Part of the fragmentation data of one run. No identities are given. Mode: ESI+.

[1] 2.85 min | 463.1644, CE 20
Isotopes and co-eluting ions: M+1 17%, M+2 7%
  67.052:103
  82.064:88
  86.004:64
  87.044:73
  109.084:113
  130.047:96
  132.009:261
  137.112:69
  139.086:73
  148.057:101
  148.112:272
  150.034:81
  154.094:88
  160.110:105
  162.129:83
  194.135:79
  211.142:999
  239.139:126
  256.078:100
  271.016:79
  273.128:75
  297.126:96
  313.099:94
  342.147:440
  343.148:86
  367.034:75
  373.712:75
  431.681:77

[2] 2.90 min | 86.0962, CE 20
  41.038:999
  46.375:130
  54.300:130
  58.694:130
  62.561:130
  69.070:724
  75.121:130
  77.693:130

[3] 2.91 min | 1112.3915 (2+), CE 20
  98.060:169
  119.150:108
  121.027:150
  126.054:141
  138.054:608
  144.067:144
  167.033:160
  168.063:304
  204.086:999
  205.089:129
  215.071:117
  251.097:108
  274.091:352
  275.095:187
  292.100:271
  366.136:954
  367.139:283
  367.166:120
  373.081:120
  472.164:105
  657.233:602
  658.239:111
  659.234:117
  731.281:117
  966.831:105
  1103.896:111
  1112.401:265
  1278.453:120

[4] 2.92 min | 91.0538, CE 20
  44.979:61
  50.017:115
  52.026:81
  62.014:91
  62.989:63
  63.021:152
  65.038:999
  91.054:196

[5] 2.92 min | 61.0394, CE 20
  43.029:999

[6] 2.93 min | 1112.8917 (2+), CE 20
  126.058:48
  128.059:64
  138.053:252
  163.057:75
  165.052:83
  166.047:135
  168.064:363
  186.075:104
  197.043:72
  204.085:221
  205.086:53
  274.091:272
  292.103:188
  366.136:999
  367.139:145
  415.117:50
  419.457:63
  425.174:48
  528.192:161
  587.238:75
  657.231:182
  658.245:85
  895.307:54
  966.838:75
  966.865:73
  967.346:95
  968.337:92
  1112.880:56

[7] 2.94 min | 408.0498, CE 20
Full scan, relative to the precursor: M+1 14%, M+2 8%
  57.069:963
  88.914:767
  98.021:161
  99.012:892
  112.022:642
  123.044:767
  131.991:500
  154.047:589
  157.058:999
  169.062:375
  215.011:624
  230.961:392
  254.011:303
  256.093:714
  279.997:963
  299.909:161
  346.056:535
  371.140:553
  393.140:945

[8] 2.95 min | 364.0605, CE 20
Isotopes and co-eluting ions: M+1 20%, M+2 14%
  55.935:464
  114.036:535
  126.959:549
  128.027:647
  128.931:183
  135.102:127
  136.039:999
  136.078:915
  138.053:549
  147.044:633
  166.069:591
  182.083:338
  183.085:943
  185.083:253
  217.048:127
  234.098:366
  243.027:464
  243.091:310
  245.059:464
  246.036:253
  279.042:295
  328.119:253
  329.078:577
  329.107:788

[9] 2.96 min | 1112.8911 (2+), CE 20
  138.055:289
  144.064:221
  167.033:451
  168.065:438
  169.069:302
  186.076:463
  197.043:174
  204.084:608
  246.093:157
  274.077:166
  274.093:298
  276.095:145
  292.101:893
  356.087:191
  366.137:825
  367.142:846
  368.142:191
  428.087:149
  463.169:153
  528.188:251
  657.230:999
  658.225:332
  708.255:196
  886.633:153
  932.092:153
  967.345:242
  1112.895:162
  1114.405:272

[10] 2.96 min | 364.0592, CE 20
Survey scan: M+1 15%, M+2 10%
  55.936:169
  58.994:262
  108.043:513
  130.048:344
  136.030:273
  140.013:251
  152.054:191
  165.054:371
  166.055:186
  167.045:251
  173.042:279
  178.001:191
  182.080:240
  186.939:246
  189.062:229
  192.032:262
  202.967:131
  219.020:279
  230.963:197
  243.040:999
  244.946:295

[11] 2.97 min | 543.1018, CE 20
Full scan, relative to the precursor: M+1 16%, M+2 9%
  84.048:226
  86.973:214
  112.021:250
  122.024:274
  136.038:280
  144.961:315
  146.020:262
  153.063:244
  164.032:404
  177.030:226
  182.044:274
  185.038:232
  186.037:202
  195.025:214
  221.065:291
  223.018:232
  228.051:392
  229.054:220
  275.111:274
  280.123:202
  289.030:268
  298.049:470
  298.069:202
  427.092:250
  450.065:339
  468.075:738
  525.084:202
  543.103:999

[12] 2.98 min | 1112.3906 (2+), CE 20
  132.046:75
  138.054:400
  168.064:619
  168.093:77
  178.049:123
  179.032:91
  184.058:123
  197.043:99
  204.085:790
  205.090:77
  256.078:111
  274.090:566
  275.829:91
  292.102:310
  292.124:120
  293.111:130
  314.177:108
  366.136:999
  528.180:75
  621.202:91
  639.225:101
  657.231:347
  658.231:344
  819.285:96
  1001.841:82
  1002.347:84
  1112.386:137
  1113.897:193

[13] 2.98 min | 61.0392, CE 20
  42.033:999

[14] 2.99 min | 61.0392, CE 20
  43.990:999

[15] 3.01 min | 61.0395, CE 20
  43.955:999

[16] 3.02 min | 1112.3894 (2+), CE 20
  126.055:127
  138.055:643
  168.064:315
  179.034:108
  182.080:134
  186.077:216
  204.086:999
  230.106:127
  234.040:134
  256.078:162
  274.089:633
  275.095:121
  292.100:512
  293.103:204
  366.135:846
  367.139:150
  368.143:251
  405.147:156
  436.150:118
  454.145:134
  528.164:111
  657.235:290
  658.236:169
  672.226:118
  856.294:140
  856.791:181
  1002.352:251
  1112.403:111

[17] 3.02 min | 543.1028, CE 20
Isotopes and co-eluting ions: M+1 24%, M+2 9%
  73.028:269
  136.038:399
  147.053:183
  153.979:187
  154.047:375
  164.032:418
  171.019:173
  177.034:259
  177.997:351
  178.995:336
  181.057:211
  200.054:230
  211.039:187
  228.046:351
  235.025:250
  298.051:351
  301.050:207
  315.079:643
  316.094:192
  360.097:183
  424.106:178
  433.970:202
  439.979:279
  468.070:629
  468.093:274
  470.066:192
  497.094:187
  543.103:999

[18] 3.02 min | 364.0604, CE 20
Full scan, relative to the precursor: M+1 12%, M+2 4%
  55.057:611
  69.034:745
  110.068:715
  111.005:805
  123.042:865
  135.035:581
  136.075:879
  138.052:492
  140.015:790
  146.058:775
  152.070:522
  159.074:462
  165.053:581
  167.045:477
  168.009:581
  173.042:805
  183.081:417
  183.114:731
  191.056:805
  209.055:522
  226.047:626
  229.117:596
  230.029:551
  243.043:507
  245.056:999
  273.104:656
  281.971:656
  305.144:492

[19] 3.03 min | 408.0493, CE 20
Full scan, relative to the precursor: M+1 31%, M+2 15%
  55.004:65
  70.065:456
  85.065:65
  116.068:275
  136.037:478
  140.015:203
  141.971:217
  142.031:999
  149.963:319
  158.043:369
  181.062:297
  181.970:145
  193.015:181
  201.010:253
  236.050:239
  236.091:398
  242.064:290
  242.850:138
  270.010:65
  278.193:65
  287.054:123
  302.115:152
  308.069:319
  330.717:65
  356.129:65

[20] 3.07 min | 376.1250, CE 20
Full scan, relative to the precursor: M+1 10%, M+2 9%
  59.073:139
  88.022:352
  110.033:889
  127.033:52
  128.047:179
  131.962:179
  134.026:999
  136.074:219
  144.046:300
  152.070:237
  155.847:52
  159.129:52
  169.072:248
  171.085:243
  173.998:202
  182.081:231
  188.041:214
  205.066:167
  261.224:358
  298.997:231
  307.984:196

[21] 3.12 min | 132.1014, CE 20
  41.038:999
  51.022:223
  58.240:87
  86.098:805

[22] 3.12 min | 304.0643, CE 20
  43.054:348
  53.037:423
  56.050:467
  56.968:510
  60.043:250
  70.028:271
  73.027:630
  85.048:402
  86.096:413
  110.058:532
  113.024:315
  129.019:413
  131.001:228
  132.099:999
  139.005:434
  150.055:532
  154.030:456
  174.057:391
  175.004:500
  178.057:271
  189.121:402
  212.054:945
  219.132:478
  229.063:337
  258.133:391
  285.041:391
  286.130:304
  288.135:543

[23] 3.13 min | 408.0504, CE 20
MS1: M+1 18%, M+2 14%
  43.917:123
  70.028:602
  76.020:643
  82.978:123
  112.030:123
  136.074:575
  138.052:274
  140.011:274
  142.032:999
  145.967:807
  147.120:123
  170.076:192
  186.074:985
  227.047:479
  227.219:260
  228.991:520
  243.042:438
  244.095:178
  245.054:602
  272.103:123
  276.134:684
  289.027:397
  290.003:301
  306.109:287
  310.106:260
  310.831:370
  364.059:137

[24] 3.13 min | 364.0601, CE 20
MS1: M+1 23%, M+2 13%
  89.085:83
  110.035:546
  115.046:92
  120.962:462
  131.991:583
  136.071:370
  140.059:287
  143.044:370
  153.998:324
  167.041:305
  173.041:268
  177.995:426
  182.079:296
  184.079:426
  186.018:416
  186.986:370
  192.065:509
  243.042:694
  245.057:999
  259.978:324
  268.089:222
  289.031:166
  331.930:83
  355.204:83
  364.060:342

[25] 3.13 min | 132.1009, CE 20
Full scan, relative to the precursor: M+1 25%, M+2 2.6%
  43.558:999
  50.534:999
  54.080:999
  60.008:999
  110.099:999

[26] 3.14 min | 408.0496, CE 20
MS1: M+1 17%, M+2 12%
  41.926:112
  53.038:562
  84.091:637
  115.954:425
  129.932:300
  131.993:874
  132.011:637
  136.038:412
  138.058:612
  140.015:999
  142.031:300
  175.986:487
  177.996:512
  186.018:899
  204.085:512
  214.109:425
  233.149:475
  234.074:637
  239.966:462
  243.043:562
  248.238:112
  268.130:337
  273.885:112
  276.152:462
  277.135:437
  287.033:362
  301.014:325
  319.006:400

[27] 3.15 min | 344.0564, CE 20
  45.034:557
  57.034:251
  61.039:240
  99.007:240
  117.016:349
  123.082:240
  126.055:207
  130.087:218
  134.027:273
  137.210:218
  138.054:371
  139.050:240
  146.058:355
  149.023:213
  149.093:257
  152.031:999
  155.042:328
  158.042:251
  167.054:251
  168.102:480
  169.058:590
  170.047:289
  171.007:191
  171.025:224
  284.038:186
  304.085:224
  326.080:197
  344.059:289

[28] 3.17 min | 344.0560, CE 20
  43.018:144
  46.028:124
  55.062:127
  56.049:238
  58.065:184
  68.050:161
  74.061:181
  91.055:127
  124.038:191
  125.023:151
  126.056:188
  135.090:144
  152.031:134
  154.989:121
  159.030:164
  160.076:141
  166.061:134
  167.055:261
  169.060:999
  170.040:178
  170.063:158
  171.035:124
  176.069:161
  215.011:127
  238.055:131
  308.109:248
  326.117:158
  344.053:248

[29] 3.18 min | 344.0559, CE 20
  41.038:327
  67.517:176
  69.032:201
  86.096:339
  98.059:346
  108.044:201
  126.055:251
  133.067:176
  138.053:314
  151.078:490
  152.032:427
  154.049:283
  165.070:195
  165.139:207
  168.048:207
  168.066:207
  168.099:258
  169.060:999
  170.044:659
  171.071:258
  214.080:371
  215.017:176
  221.005:214
  224.968:258
  235.207:446
  298.126:239
  310.112:232
  344.053:258

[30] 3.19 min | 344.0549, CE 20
  53.039:360
  54.946:239
  56.049:158
  61.039:105
  88.975:36
  90.100:36
  106.063:190
  109.050:125
  112.260:36
  122.059:218
  135.092:182
  150.091:991
  152.032:493
  168.074:178
  168.104:263
  169.059:999
  169.937:40
  170.061:158
  186.991:158
  198.119:162
  211.544:36
  212.145:230
  215.014:303
  223.055:81
  227.103:117
  299.158:174
  307.180:113
  344.054:376

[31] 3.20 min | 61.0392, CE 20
  59.237:999

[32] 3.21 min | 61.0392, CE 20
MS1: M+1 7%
  44.050:999

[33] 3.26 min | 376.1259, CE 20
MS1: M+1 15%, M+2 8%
  44.059:296
  56.943:171
  60.986:256
  88.020:342
  96.052:283
  110.035:263
  125.069:296
  126.055:204
  128.046:243
  134.026:999
  147.113:151
  156.062:315
  161.050:230
  176.103:263
  178.064:263
  182.084:289
  189.030:335
  190.001:243
  197.008:250
  204.063:158
  211.084:315
  212.003:145
  227.067:243
  230.111:322
  242.064:256
  247.066:283
  252.067:283
  323.081:270

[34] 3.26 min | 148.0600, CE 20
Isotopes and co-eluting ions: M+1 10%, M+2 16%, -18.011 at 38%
  56.051:999
  98.046:176
  137.053:764

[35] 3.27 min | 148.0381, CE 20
  56.405:143
  57.043:999
  85.047:143
  88.065:143
  94.040:602
  99.898:143
  119.033:587

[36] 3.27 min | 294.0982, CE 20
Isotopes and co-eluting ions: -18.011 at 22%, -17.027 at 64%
  42.033:346
  46.983:98
  46.995:165
  47.036:98
  56.963:443
  60.081:999
  72.939:270
  85.027:466
  105.003:360
  144.100:218
  146.100:68
  157.017:270
  162.021:556
  181.046:218
  190.025:330
  212.034:300
  230.138:105
  269.989:255
  276.142:188
  294.096:804

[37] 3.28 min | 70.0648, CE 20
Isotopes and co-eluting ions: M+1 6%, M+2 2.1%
  42.034:693
  44.056:200
  68.052:999
  70.063:972

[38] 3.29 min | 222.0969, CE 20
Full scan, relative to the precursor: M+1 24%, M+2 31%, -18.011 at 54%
  53.902:95
  55.018:379
  71.053:610
  73.046:599
  92.022:558
  105.068:683
  132.047:95
  165.063:999
  176.109:631
  177.053:358
  203.119:410
  222.095:410

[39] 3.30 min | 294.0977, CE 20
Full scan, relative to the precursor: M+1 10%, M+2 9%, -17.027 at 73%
  42.036:290
  60.990:389
  71.070:252
  72.936:229
  77.008:259
  85.026:320
  97.894:69
  103.037:297
  107.074:435
  112.036:290
  126.948:374
  133.039:259
  138.022:275
  162.019:320
  187.080:76
  189.020:198
  194.118:229
  198.057:244
  230.141:130
  294.096:999

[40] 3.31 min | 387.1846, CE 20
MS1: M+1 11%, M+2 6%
  84.043:379
  84.081:464
  96.086:59
  122.127:59
  130.048:320
  130.088:346
  138.103:170
  140.946:300
  147.112:287
  150.020:261
  150.093:327
  152.057:307
  158.058:170
  161.015:333
  168.978:215
  210.114:287
  213.120:242
  214.122:255
  223.070:170
  237.753:59
  266.737:59
  270.036:59
  286.146:242
  306.144:261
  324.151:679
  327.062:150
  333.048:307
  387.184:999

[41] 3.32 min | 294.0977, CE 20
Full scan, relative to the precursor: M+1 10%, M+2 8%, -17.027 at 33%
  43.055:242
  44.050:343
  46.994:504
  55.933:146
  57.069:479
  58.063:278
  60.080:434
  68.057:257
  69.034:232
  71.083:247
  85.029:490
  96.056:177
  105.001:146
  120.993:177
  144.101:232
  146.060:146
  166.087:192
  168.111:202
  172.990:131
  175.082:166
  201.100:338
  222.092:151
  235.003:222
  276.108:237
  294.097:999

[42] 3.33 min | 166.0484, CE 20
  43.030:412
  55.030:586
  56.050:394
  57.045:458
  58.048:449
  66.047:321
  110.033:467
  124.074:486
  149.046:999

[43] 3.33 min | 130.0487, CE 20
  40.721:155
  42.162:155
  43.119:155
  45.018:276
  45.044:999
  106.731:155

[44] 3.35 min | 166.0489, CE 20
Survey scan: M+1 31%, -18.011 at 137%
  52.063:169
  57.046:999
  73.039:138
  149.042:784

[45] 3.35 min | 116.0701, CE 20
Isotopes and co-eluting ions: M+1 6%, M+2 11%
  42.034:999

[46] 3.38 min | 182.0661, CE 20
  42.034:333
  43.018:544
  43.030:999
  48.287:73
  51.021:487
  54.034:309
  55.030:601
  56.050:625
  68.024:89
  69.044:300
  103.726:73
  126.080:325
  130.991:73
  134.180:73
  136.074:300
  137.106:317
  154.071:398
  154.093:447
  166.049:276

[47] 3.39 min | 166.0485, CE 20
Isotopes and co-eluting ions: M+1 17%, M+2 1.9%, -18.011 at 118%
  42.032:827
  43.032:140
  44.036:577
  51.023:999
  132.078:624

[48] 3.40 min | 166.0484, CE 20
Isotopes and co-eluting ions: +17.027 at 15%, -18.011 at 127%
  52.021:573
  55.029:868
  69.043:819
  94.038:917
  120.082:540
  149.107:999

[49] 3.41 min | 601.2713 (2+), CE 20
  42.437:73
  58.386:73
  60.043:374
  114.066:414
  117.301:73
  125.071:366
  129.101:325
  200.099:406
  238.978:89
  241.009:227
  256.088:463
  259.070:244
  261.100:162
  261.142:146
  283.141:317
  304.060:284
  322.074:260
  344.057:325
  366.179:317
  394.001:268
  413.054:333
  417.172:162
  518.199:171
  543.199:227
  583.747:260
  601.272:999
  630.270:138
  891.400:471

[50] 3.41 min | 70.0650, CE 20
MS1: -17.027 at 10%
  42.033:247
  43.055:668
  54.855:54
  55.028:114
  55.934:90
  70.065:999

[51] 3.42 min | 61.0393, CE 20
  60.987:999

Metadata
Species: Homo sapiens
Acquired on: Bruker TIMS tof MS
This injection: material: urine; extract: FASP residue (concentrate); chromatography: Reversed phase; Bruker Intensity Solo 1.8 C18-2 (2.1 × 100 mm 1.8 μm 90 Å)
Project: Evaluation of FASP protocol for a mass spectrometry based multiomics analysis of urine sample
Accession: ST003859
